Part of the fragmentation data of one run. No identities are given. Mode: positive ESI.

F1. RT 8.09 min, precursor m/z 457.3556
457.356 (999), 440.362 (16), 439.324 (17), 421.344 (55), 287.238 (21), 251.162 (21), 191.179 (24), 175.148 (27), 173.131 (16), 163.151 (18), 159.087 (19), 151.112 (22), 149.135 (28), 148.119 (27), 133.104 (19), 109.102 (19)

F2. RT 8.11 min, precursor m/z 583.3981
583.395 (999), 581.407 (25), 581.350 (27), 581.297 (22), 558.016 (27), 551.344 (22), 523.336 (23)

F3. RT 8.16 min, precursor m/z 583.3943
583.396 (999), 581.412 (23), 581.370 (30), 558.017 (47), 233.080 (23), 177.128 (26)

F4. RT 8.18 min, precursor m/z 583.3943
583.396 (999), 581.404 (42), 558.022 (32), 317.170 (29), 262.996 (35), 177.137 (54), 80.948 (33)

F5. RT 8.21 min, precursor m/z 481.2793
481.280 (999), 479.340 (44), 425.216 (112)

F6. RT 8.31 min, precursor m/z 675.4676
675.469 (999), 673.490 (165), 672.942 (47), 672.491 (47), 672.439 (84), 365.138 (172), 337.106 (106)

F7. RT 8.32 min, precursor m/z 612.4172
612.416 (999), 610.347 (124), 609.414 (34), 609.345 (234), 561.241 (21), 317.174 (39), 315.098 (28), 284.271 (32), 283.266 (39), 269.138 (27)

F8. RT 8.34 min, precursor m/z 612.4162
612.417 (999), 610.346 (125), 609.443 (30), 609.339 (211), 561.247 (25), 515.237 (19), 417.234 (20), 333.096 (16), 317.174 (58), 315.103 (42), 287.107 (23), 283.259 (16), 269.137 (28), 259.033 (29), 209.056 (34), 179.071 (31), 163.054 (19)

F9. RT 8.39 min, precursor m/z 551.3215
551.322 (999), 549.407 (9), 549.303 (75), 519.310 (10), 496.255 (12), 495.259 (53), 493.246 (12), 478.252 (40), 477.247 (111), 453.275 (8), 451.269 (53), 450.258 (35), 449.253 (122), 421.185 (27), 393.193 (9), 331.218 (13), 313.207 (11), 295.193 (8)

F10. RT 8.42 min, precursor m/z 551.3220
551.322 (999), 549.372 (9), 549.317 (23), 519.310 (29), 496.263 (10), 495.257 (53), 493.241 (7), 479.252 (11), 478.252 (28), 477.251 (107), 453.273 (6), 452.275 (16), 451.266 (59), 450.253 (34), 449.253 (102), 421.192 (19), 395.202 (8), 393.187 (12)

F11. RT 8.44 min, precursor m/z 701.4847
701.484 (999), 699.513 (21), 699.452 (14), 531.393 (18), 128.953 (15)

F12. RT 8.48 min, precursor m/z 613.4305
613.432 (999), 611.910 (127), 611.409 (256), 611.349 (24), 610.407 (9), 610.352 (48), 337.105 (12), 317.173 (21), 203.015 (16)

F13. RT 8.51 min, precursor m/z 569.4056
569.405 (999), 567.406 (17), 567.341 (31), 465.243 (20), 363.180 (16), 266.260 (17), 265.254 (12), 247.247 (15)

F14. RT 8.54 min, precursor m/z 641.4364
641.439 (999), 337.105 (43), 311.298 (39), 305.161 (25), 283.266 (48)

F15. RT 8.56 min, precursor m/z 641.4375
641.436 (999), 639.382 (15), 639.319 (32), 325.205 (14), 311.295 (26), 305.161 (15), 283.267 (44), 137.011 (15)

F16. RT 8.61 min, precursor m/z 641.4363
641.437 (999), 639.318 (17), 638.445 (12), 447.298 (16), 311.297 (19), 305.159 (13), 283.265 (17)

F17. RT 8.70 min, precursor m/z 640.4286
640.428 (999), 638.617 (73), 638.449 (42), 638.363 (35), 637.504 (52), 637.458 (39), 366.140 (31), 312.298 (61), 311.300 (54), 283.268 (119), 137.011 (42)

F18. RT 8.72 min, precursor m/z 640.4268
640.426 (999), 638.616 (48), 638.477 (37), 638.357 (56), 637.471 (62), 317.178 (30), 311.291 (58), 283.261 (78)

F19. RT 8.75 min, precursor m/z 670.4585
670.457 (999), 667.894 (33), 667.512 (39), 667.421 (52)

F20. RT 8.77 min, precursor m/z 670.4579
670.460 (999), 667.441 (12), 505.333 (10), 476.311 (11)

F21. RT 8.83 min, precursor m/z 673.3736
673.373 (150), 671.462 (324), 670.962 (888), 670.869 (11), 670.459 (999), 669.952 (17), 617.313 (15), 543.236 (14), 408.215 (31), 407.205 (76)

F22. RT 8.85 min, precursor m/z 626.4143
626.410 (125), 624.038 (341), 623.475 (20), 623.385 (28), 623.355 (22), 623.035 (999), 559.027 (58), 542.010 (24), 541.011 (106), 540.012 (26), 478.994 (43), 477.005 (30), 475.988 (17), 456.986 (34), 415.973 (17), 394.975 (28), 393.970 (21), 331.959 (20)

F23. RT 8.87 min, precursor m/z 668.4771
668.482 (508), 666.742 (999), 666.418 (423), 666.196 (398), 665.498 (935), 665.417 (500), 407.199 (364), 311.298 (326), 310.289 (339)

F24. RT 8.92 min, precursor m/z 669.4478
669.449 (999), 667.520 (112), 667.439 (56), 667.083 (28), 666.740 (40), 666.495 (27), 666.426 (28), 387.247 (35), 215.019 (35), 197.010 (50), 184.889 (36), 169.012 (27), 121.013 (30)

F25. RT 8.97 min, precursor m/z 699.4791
699.478 (999), 697.966 (14), 697.479 (19), 696.508 (12), 401.233 (19)

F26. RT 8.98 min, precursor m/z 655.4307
655.433 (999), 653.492 (67), 653.437 (96), 652.419 (52), 337.101 (54)

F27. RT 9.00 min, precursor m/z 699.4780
699.479 (999), 697.540 (12), 697.462 (8), 696.479 (6), 401.229 (7)

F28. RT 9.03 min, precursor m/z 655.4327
655.434 (999), 653.460 (38), 652.404 (67), 632.932 (70), 574.380 (48), 337.107 (57)

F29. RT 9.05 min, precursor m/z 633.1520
633.152 (999), 631.471 (14), 631.430 (18), 631.376 (11), 359.047 (15), 358.071 (15), 357.064 (30), 356.081 (25), 355.069 (20), 337.108 (11), 301.063 (20), 300.065 (16), 299.065 (24), 287.001 (12), 285.006 (16), 225.068 (13), 224.065 (26), 223.063 (26)

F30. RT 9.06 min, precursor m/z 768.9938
768.994 (999), 765.556 (58), 337.107 (91)

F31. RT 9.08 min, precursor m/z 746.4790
746.478 (999), 743.476 (50)

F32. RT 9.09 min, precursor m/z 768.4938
768.493 (999), 765.513 (41), 599.432 (65)

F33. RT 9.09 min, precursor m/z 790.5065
790.504 (999), 787.561 (77), 479.351 (132), 461.334 (66), 461.303 (53)

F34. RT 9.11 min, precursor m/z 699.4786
699.474 (999), 401.229 (32), 197.116 (32), 133.085 (34)

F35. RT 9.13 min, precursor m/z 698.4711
698.469 (999), 697.459 (111)

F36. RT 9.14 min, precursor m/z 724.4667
724.468 (999), 722.475 (44), 721.990 (40), 622.327 (38), 621.328 (76), 593.336 (142), 549.392 (34), 337.106 (58), 284.811 (35), 184.888 (38), 121.067 (36)

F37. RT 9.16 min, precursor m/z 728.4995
728.497 (999), 726.518 (15), 725.971 (34), 725.471 (84), 724.976 (88), 117.094 (13)

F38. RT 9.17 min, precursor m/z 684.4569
684.453 (999), 682.454 (73), 681.948 (59), 681.513 (27), 681.443 (190), 681.391 (24), 680.946 (250), 662.455 (39), 661.961 (24), 661.463 (27), 385.239 (29), 87.046 (25)

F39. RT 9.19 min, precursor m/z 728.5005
728.499 (999), 725.543 (9), 725.418 (12), 724.972 (27), 505.334 (7), 447.292 (6), 337.105 (15), 186.126 (7), 184.889 (11)

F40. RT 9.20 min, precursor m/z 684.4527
684.456 (999), 682.493 (34), 682.455 (33), 681.953 (44), 681.529 (28), 681.446 (187), 680.940 (250), 661.950 (42), 661.452 (94)

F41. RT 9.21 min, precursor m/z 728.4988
728.500 (999), 725.532 (7), 725.466 (7), 724.968 (7), 337.106 (9), 186.124 (6)

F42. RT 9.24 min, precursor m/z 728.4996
728.499 (999), 725.521 (5), 671.358 (5), 621.423 (5), 338.109 (8), 337.105 (62), 175.138 (5)

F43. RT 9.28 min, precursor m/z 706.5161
703.537 (493), 654.363 (353), 653.352 (652), 579.289 (343), 495.300 (513), 366.149 (272), 365.140 (673), 233.176 (530), 175.133 (612), 157.124 (347), 137.107 (292), 117.092 (999), 115.077 (333), 108.087 (690)

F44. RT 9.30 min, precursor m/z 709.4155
709.414 (999), 707.463 (129), 707.401 (281), 706.974 (152), 706.467 (162), 654.367 (26), 653.353 (60), 651.339 (78), 635.328 (23), 579.278 (57), 365.145 (24), 242.848 (22), 175.133 (34), 108.087 (31)

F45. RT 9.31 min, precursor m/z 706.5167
704.461 (433), 653.350 (999), 579.280 (777), 108.086 (635)

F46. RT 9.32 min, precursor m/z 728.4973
728.495 (999), 726.482 (29), 726.423 (23), 725.552 (23), 725.409 (31), 685.435 (24), 669.318 (24), 337.105 (26), 284.819 (26)

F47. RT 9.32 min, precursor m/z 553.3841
553.382 (999), 551.632 (164), 550.630 (501), 184.891 (60)

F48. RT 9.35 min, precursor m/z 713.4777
713.476 (999), 711.517 (35), 709.949 (28), 690.977 (60), 445.281 (23), 173.116 (25), 115.076 (71)

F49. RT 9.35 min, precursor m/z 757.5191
757.937 (18), 757.836 (16), 757.520 (999), 756.517 (20)

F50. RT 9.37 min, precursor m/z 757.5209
757.521 (999), 754.495 (11), 753.996 (8), 337.104 (9), 117.090 (9)

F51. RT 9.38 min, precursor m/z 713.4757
713.477 (999), 711.526 (32), 711.427 (35), 710.412 (31), 690.966 (21), 690.473 (80), 379.281 (22), 262.251 (30), 157.086 (24)

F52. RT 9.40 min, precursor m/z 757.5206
757.519 (999), 457.315 (7), 337.106 (6)

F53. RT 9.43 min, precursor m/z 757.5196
757.520 (999), 679.470 (5), 389.253 (8)

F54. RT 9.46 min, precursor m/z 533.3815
533.385 (999), 531.391 (93), 408.794 (36), 363.785 (66), 336.807 (52), 318.794 (61), 285.828 (37), 284.811 (35)

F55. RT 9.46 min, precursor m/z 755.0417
621.410 (719), 563.379 (966), 505.334 (999), 447.299 (358), 445.277 (317), 389.255 (600), 186.124 (390), 175.135 (514), 117.094 (460)

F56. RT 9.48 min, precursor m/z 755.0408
751.540 (999), 505.330 (756), 447.291 (799), 365.140 (851), 337.100 (686)

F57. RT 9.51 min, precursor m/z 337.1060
337.104 (999), 200.858 (169), 80.949 (267)

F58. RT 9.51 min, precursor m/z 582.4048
582.405 (999)

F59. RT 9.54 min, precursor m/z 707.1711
707.170 (999), 431.089 (13), 372.100 (15), 371.106 (15), 361.028 (22), 359.032 (13), 358.070 (17), 357.067 (45), 356.069 (32), 355.072 (37), 343.021 (11), 341.018 (13), 301.058 (12), 300.065 (11), 299.069 (12), 283.046 (9), 225.043 (9), 224.062 (14)

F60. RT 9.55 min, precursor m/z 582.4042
582.404 (999), 581.388 (36)

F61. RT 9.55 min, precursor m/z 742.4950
742.496 (999), 739.582 (35), 719.988 (48), 719.514 (40), 447.286 (21)

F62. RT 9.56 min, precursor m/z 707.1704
707.171 (999), 431.089 (19), 373.098 (20), 365.141 (19), 361.028 (36), 360.032 (30), 359.030 (17), 358.071 (32), 357.069 (68), 356.071 (61), 355.072 (28), 337.103 (18), 299.060 (22), 285.008 (19), 281.049 (19), 225.048 (18), 224.067 (19), 90.978 (21)

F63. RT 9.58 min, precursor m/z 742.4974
742.498 (999), 740.547 (23), 739.563 (28), 720.992 (20), 719.498 (32), 284.817 (26), 184.888 (29), 80.948 (22)

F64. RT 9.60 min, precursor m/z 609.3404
609.340 (999), 607.325 (270), 355.072 (46), 190.903 (23)

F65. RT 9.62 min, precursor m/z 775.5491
737.507 (481), 679.463 (663), 621.421 (703), 564.380 (305), 563.376 (590), 505.336 (840), 448.300 (363), 447.294 (999), 389.252 (807), 331.209 (290), 313.201 (350), 233.176 (346), 186.124 (384), 175.134 (681), 157.122 (333), 157.105 (345), 117.092 (662), 99.081 (323)

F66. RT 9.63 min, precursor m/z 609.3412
609.342 (999), 607.439 (55), 607.323 (267), 424.367 (169), 423.365 (817), 405.356 (67), 355.070 (47), 205.192 (41), 184.889 (53)

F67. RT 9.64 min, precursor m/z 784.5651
781.436 (596), 738.510 (526), 737.506 (535), 680.469 (421), 679.456 (723), 621.420 (500), 564.391 (526), 563.376 (846), 505.329 (846), 447.299 (793), 389.252 (999), 365.134 (412), 342.777 (478), 313.201 (631), 186.125 (421), 175.131 (412), 157.103 (394), 117.089 (442)

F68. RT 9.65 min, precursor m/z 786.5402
786.540 (999), 505.330 (7)

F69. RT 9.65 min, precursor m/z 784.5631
782.197 (579), 737.497 (862), 680.477 (573), 679.459 (748), 621.410 (737), 563.376 (732), 505.335 (999), 447.295 (912), 389.253 (922), 337.101 (699), 331.215 (840), 284.821 (639), 233.176 (699), 215.145 (770), 197.114 (530), 175.135 (808), 117.089 (994), 115.078 (513)

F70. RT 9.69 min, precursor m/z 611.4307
611.424 (999), 609.338 (408), 242.843 (39), 80.949 (36)

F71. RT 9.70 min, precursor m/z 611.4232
611.424 (999), 609.341 (264), 355.072 (39), 184.889 (21)

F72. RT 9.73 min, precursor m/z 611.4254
611.426 (999), 609.341 (641), 609.257 (12), 608.323 (45), 310.313 (12)

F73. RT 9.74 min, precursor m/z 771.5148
771.517 (999), 769.429 (22), 749.026 (29), 748.513 (25), 621.417 (28), 563.374 (18), 505.331 (17), 503.330 (19), 447.292 (29), 389.255 (41), 387.229 (27), 175.132 (21), 117.091 (37), 115.076 (27)

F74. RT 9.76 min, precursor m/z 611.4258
611.425 (999), 609.342 (441), 608.330 (27), 115.112 (12)

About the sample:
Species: Homo sapiens
Mass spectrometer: maXis
Sample: clinical group: pregnant; method: C18 RP-UHPLC, positive, Bruker maXis Impact; material: rectal swab; treatment: before probiotic supplement
Title: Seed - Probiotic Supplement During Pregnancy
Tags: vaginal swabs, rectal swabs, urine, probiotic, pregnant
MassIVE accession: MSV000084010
